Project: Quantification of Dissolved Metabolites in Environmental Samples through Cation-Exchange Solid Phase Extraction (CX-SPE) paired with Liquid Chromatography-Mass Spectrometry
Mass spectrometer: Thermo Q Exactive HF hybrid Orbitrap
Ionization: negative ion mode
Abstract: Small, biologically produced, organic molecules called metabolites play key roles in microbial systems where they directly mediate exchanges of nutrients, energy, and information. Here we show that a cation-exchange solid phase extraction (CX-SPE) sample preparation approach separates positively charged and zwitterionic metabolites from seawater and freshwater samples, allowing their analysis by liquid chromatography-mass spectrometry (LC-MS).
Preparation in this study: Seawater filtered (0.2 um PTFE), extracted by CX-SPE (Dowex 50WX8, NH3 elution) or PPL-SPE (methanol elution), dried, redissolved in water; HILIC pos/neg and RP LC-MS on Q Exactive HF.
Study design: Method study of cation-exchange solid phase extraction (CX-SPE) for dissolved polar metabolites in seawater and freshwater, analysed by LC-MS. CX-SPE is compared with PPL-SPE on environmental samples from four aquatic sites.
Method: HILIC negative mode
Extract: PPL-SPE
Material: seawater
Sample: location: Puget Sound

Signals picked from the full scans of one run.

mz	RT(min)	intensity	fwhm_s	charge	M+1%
171.066	2.25	4.9e6	5	1	9
157.050	2.25	2.8e6	4	1	7
129.055	2.25	2.7e6	10	1	6
127.076	2.25	2.5e6	4	-	-
121.029	2.25	2.5e6	6	-	-
159.102	2.25	2.1e6	4	-	-
215.092	2.25	1.6e6	6	1	12
243.088	2.25	9.2e5	6	-	-
125.060	2.25	8.2e5	5	-	-
187.061	2.25	7.6e5	13	-	-
257.104	2.25	7.4e5	5	-	-
97.065	2.25	6.9e5	4	-	-
169.050	2.25	6.7e5	4	-	-
229.072	2.25	6.3e5	6	-	-
159.066	2.25	5.6e5	5	-	-
269.104	2.25	5.3e5	8	-	-
187.097	2.25	5.3e5	6	-	-
109.065	2.25	4.7e5	4	-	-
323.114	2.25	4.6e5	7	-	-
325.130	2.25	4.6e5	8	-	-
113.060	2.25	4.5e5	5	-	-
239.093	2.25	4.4e5	6	-	-
285.099	2.25	4.3e5	9	-	-
255.088	2.25	4.3e5	10	-	-
183.066	2.25	4.3e5	16	-	-
179.071	2.25	4.2e5	6	-	-
281.104	2.25	4.2e5	7	-	-
197.082	2.25	4.1e5	38	-	-
299.114	2.25	4.0e5	9	-	-
217.072	2.25	3.9e5	6	-	-
225.077	2.25	3.9e5	20	-	-
297.135	2.25	3.9e5	9	-	-
313.130	2.25	3.7e5	9	-	-
87.008	2.25	3.7e5	10	-	-
271.083	2.25	3.7e5	8	-	-
111.044	2.25	3.6e5	6	-	-
309.099	2.25	3.6e5	8	-	-
153.055	2.25	3.4e5	5	-	-
379.140	2.25	3.2e5	9	-	-
227.056	2.25	3.1e5	6	-	-
